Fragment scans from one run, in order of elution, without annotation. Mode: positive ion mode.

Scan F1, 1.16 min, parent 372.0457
77.099 → 1
77.103 → 1
154.991 → 1
232.073 → 46
250.084 → 1
260.068 → 100
278.079 → 15
304.058 → 5
308.375 → 1

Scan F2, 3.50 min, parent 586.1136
92.050 → 5
108.045 → 11
116.028 → 3
156.011 → 74
271.032 → 100
314.996 → 2
315.997 → 2

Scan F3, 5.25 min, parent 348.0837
90.977 → 7
279.074 → 5
307.072 → 7
348.084 → 100

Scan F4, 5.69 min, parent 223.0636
82.066 → 7
86.097 → 5
94.029 → 5
96.972 → 4
112.967 → 14
130.978 → 5
140.962 → 15
149.023 → 100
153.102 → 6
158.972 → 15
171.014 → 13
176.981 → 29
181.098 → 9
195.149 → 11
197.066 → 8
199.997 → 33
209.011 → 8
223.064 → 35

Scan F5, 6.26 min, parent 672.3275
268.096 → 100
286.107 → 31
314.138 → 38

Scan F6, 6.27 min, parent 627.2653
184.112 → 3
212.106 → 2
241.109 → 2
242.113 → 1
268.097 → 100
285.099 → 1
286.107 → 38
312.123 → 1
313.130 → 15
314.136 → 24

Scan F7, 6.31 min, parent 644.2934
268.097 → 100
286.107 → 38
314.139 → 27

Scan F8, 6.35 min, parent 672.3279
268.097 → 100
286.107 → 32
314.138 → 40

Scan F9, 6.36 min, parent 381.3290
77.101 → 1
77.104 → 1
77.108 → 1
85.037 → 1
90.912 → 1
113.017 → 1
118.089 → 1
129.048 → 11
131.027 → 2
145.043 → 15
147.022 → 1
313.123 → 2
335.107 → 1
340.132 → 1
347.288 → 3
363.320 → 8
365.298 → 4
381.330 → 100

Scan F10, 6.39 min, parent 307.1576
77.102 → 8
90.977 → 14
197.011 → 15
198.990 → 11
213.007 → 29
214.986 → 40
225.044 → 16
229.002 → 100
230.981 → 12
231.016 → 9
232.996 → 13
239.058 → 20
241.038 → 16
247.012 → 25
255.054 → 22
257.033 → 30
283.085 → 17
307.157 → 56

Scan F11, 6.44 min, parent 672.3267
268.097 → 100
286.107 → 34
314.138 → 39

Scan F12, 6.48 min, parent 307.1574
77.101 → 6
197.012 → 15
198.990 → 5
213.007 → 25
214.986 → 45
225.043 → 23
229.001 → 100
230.981 → 9
232.997 → 12
239.059 → 21
241.037 → 13
247.011 → 25
248.991 → 8
255.052 → 19
257.033 → 29
267.089 → 9
283.084 → 10
307.158 → 43

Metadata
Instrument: Q Exactive
Run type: pooled QC
Title: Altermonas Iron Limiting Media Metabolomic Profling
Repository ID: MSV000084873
